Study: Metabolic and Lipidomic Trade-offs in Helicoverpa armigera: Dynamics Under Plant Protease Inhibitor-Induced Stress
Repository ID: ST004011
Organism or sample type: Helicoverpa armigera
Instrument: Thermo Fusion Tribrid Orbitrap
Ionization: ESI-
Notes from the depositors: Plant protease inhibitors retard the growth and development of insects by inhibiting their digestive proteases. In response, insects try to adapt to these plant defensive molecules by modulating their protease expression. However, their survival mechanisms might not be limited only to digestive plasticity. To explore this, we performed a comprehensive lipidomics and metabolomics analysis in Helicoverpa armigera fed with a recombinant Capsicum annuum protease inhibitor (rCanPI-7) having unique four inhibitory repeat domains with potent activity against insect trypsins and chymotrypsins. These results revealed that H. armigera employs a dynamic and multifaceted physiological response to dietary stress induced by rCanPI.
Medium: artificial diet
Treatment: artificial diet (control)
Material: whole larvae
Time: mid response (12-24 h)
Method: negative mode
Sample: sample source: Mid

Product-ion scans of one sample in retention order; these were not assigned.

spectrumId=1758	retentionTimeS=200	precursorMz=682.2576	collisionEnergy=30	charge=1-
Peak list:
	99.071:38
	112.986:50
	124.832:40
	248.024:38
	281.249:1000
	434.975:39
	442.762:37
	478.294:447
	486.206:41
	523.224:37
	547.652:40
	638.256:41
END

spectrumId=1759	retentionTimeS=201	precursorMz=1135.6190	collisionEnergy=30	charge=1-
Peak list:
	78.024:55
	93.096:59
	129.898:62
	153.870:59
	231.791:66
	275.041:69
	281.249:1000
	325.716:74
	407.789:65
	434.417:66
	452.501:72
	478.295:722
	486.789:67
	546.283:88
	694.303:92
END

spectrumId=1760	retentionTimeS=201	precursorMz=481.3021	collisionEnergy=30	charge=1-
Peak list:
	81.025:44
	96.009:39
	222.115:43
	256.237:96
	281.249:330
	282.252:1000
	283.255:649
	284.258:815
	313.362:46
	458.329:46
END

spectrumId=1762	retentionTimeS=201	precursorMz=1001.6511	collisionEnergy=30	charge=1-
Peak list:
	90.990:51
	133.826:47
	139.098:46
	206.884:49
	218.898:53
	223.910:54
	271.263:54
	281.249:1000
	282.252:750
	283.255:180
	288.197:56
	337.367:54
	338.383:54
	409.813:92
	478.294:75
	479.297:103
	480.300:88
	580.737:59
	631.122:56
	664.771:57
	949.416:58
END

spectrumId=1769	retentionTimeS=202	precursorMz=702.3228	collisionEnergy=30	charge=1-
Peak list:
	112.986:1000
	180.973:27
	281.249:54
END

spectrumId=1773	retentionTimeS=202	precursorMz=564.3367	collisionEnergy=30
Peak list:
	224.069:53
	242.080:20
	279.233:1000
	281.249:23
	504.310:162
END

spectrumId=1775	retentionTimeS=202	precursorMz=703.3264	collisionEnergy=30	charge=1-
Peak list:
	84.931:36
	101.119:38
	112.986:1000
	113.989:76
	144.994:34
	167.128:35
	282.253:42
	303.054:40
	453.902:45
END

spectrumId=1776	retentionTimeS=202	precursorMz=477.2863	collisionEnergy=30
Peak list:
	80.980:29
	170.981:32
	196.038:41
	235.250:27
	279.233:357
	280.237:1000
	398.470:32
	407.724:37
	409.307:38
	477.283:51
END

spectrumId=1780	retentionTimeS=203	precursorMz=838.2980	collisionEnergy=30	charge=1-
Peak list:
	76.938:58
	100.009:61
	112.986:1000
	148.807:62
	148.815:121
	148.824:163
	148.833:318
	148.843:177
	148.852:103
	148.861:89
	154.985:63
	180.973:143
	248.961:130
	381.733:69
	637.495:80
	692.483:77
END

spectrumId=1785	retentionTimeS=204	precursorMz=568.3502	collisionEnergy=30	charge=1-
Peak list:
	242.080:31
	281.249:911
	282.252:968
	283.255:1000
	507.331:20
	508.331:184
END

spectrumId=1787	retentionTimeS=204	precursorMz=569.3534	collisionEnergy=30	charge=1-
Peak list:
	94.947:23
	146.962:25
	149.029:24
	281.249:372
	282.252:1000
	283.255:622
	284.258:454
	300.840:23
	367.076:23
	507.329:34
	508.335:31
	509.332:118
	516.762:27
END

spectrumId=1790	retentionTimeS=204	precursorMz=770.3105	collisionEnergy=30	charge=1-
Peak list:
	94.929:23
	112.986:1000
	139.814:22
	180.973:99
	259.791:24
	292.235:28
	312.145:23
	369.282:24
	388.997:24
	407.167:25
END

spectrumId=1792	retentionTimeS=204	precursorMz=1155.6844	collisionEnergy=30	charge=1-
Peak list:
	108.877:98
	112.985:1000
	176.910:100
	182.807:98
	222.021:120
	232.001:118
	241.249:99
	248.831:110
	253.989:109
	259.713:112
	281.249:387
	461.655:123
	464.425:124
	558.533:127
	702.190:114
	710.991:157
	1043.355:133
END

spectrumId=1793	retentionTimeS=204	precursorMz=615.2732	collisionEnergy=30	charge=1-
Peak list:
	94.000:48
	106.992:48
	110.955:53
	112.029:53
	134.973:47
	281.249:593
	282.252:1000
	311.678:51
	346.074:50
	409.024:84
	441.710:49
	464.704:59
	479.299:285
END

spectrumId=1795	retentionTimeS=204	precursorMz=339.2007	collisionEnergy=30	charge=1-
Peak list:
	93.022:25
	115.014:26
	188.239:26
	198.928:28
	248.947:27
	277.253:43
	339.200:1000
END

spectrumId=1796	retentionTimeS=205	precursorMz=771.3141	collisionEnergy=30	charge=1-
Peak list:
	84.012:81
	112.985:1000
	113.989:150
	128.994:88
	148.815:149
	148.822:161
	148.828:242
	148.836:391
	148.842:253
	148.848:190
	148.855:148
	148.861:116
	161.103:80
	180.973:81
	187.933:80
	226.224:86
	266.112:77
	293.701:78
	429.941:78
	434.129:80
	441.312:86
	521.062:101
END

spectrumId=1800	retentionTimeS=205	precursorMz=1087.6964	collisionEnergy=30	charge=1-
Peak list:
	242.080:35
	281.249:1000
	406.797:21
	506.325:400
	539.912:20
END

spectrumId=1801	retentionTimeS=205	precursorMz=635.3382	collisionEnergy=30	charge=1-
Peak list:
	112.985:1000
	113.989:60
	144.127:23
	282.252:35
END

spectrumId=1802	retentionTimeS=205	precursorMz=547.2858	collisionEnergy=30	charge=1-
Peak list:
	214.048:34
	281.249:410
	282.252:1000
	479.297:74
END

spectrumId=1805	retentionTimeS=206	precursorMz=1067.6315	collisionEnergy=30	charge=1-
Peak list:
	89.060:29
	100.110:27
	110.065:33
	239.850:39
	281.249:1000
	346.237:41
	409.374:57
	478.294:457
	687.269:33
	740.809:35
END

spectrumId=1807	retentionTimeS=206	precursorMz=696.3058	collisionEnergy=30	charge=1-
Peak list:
	76.898:41
	146.961:377
	174.956:1000
	185.979:47
	198.241:49
	406.912:57
	527.314:49
END

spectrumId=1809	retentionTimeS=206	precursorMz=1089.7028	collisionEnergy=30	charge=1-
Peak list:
	96.064:163
	149.887:182
	202.788:177
	281.248:1000
	282.253:855
	283.255:267
	326.047:176
	394.899:206
	507.331:335
	1022.235:185
END

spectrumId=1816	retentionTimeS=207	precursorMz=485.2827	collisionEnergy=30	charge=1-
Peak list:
	173.488:17
	485.283:1000
END

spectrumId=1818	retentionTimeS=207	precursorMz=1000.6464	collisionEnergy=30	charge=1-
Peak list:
	90.880:37
	128.879:33
	132.953:33
	184.071:29
	214.049:37
	259.315:32
	281.249:1000
	282.252:617
	321.775:38
	407.123:30
	478.294:108
	479.297:59
	747.213:38
END

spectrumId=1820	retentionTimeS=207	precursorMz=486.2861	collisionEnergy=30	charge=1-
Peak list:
	75.881:8
	151.021:8
	348.100:9
	392.358:9
	484.250:11
	486.286:1000
END

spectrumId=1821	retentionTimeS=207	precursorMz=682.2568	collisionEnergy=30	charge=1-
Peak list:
	77.935:22
	88.011:21
	112.985:63
	114.944:22
	127.103:22
	165.022:22
	281.249:1000
	478.294:379
END

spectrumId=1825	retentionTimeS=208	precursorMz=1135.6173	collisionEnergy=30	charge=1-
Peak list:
	90.871:85
	99.940:73
	142.111:75
	179.184:71
	281.249:1000
	320.002:87
	334.369:77
	368.655:74
	374.680:97
	375.923:78
	478.295:581
	1021.481:99
	1112.969:92
END

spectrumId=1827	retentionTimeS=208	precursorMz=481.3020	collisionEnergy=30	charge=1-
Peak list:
	108.956:45
	148.840:57
	166.909:55
	202.067:49
	211.072:49
	215.112:51
	281.248:205
	282.252:1000
	283.255:372
	284.258:664
	359.070:55
	441.261:52
END

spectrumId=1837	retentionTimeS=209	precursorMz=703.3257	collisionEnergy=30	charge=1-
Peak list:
	112.985:1000
	126.526:46
	173.487:299
	203.594:51
	346.534:47
	384.116:61
	557.911:62
END

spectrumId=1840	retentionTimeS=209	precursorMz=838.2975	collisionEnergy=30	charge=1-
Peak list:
	75.014:55
	84.072:52
	112.986:1000
	180.973:196
	196.064:54
	248.961:69
	303.337:59
	311.841:68
	312.282:53
	409.210:73
	452.219:55
	506.825:59
	549.354:52
	600.409:58
	627.235:60
	628.205:61
	793.432:76
END
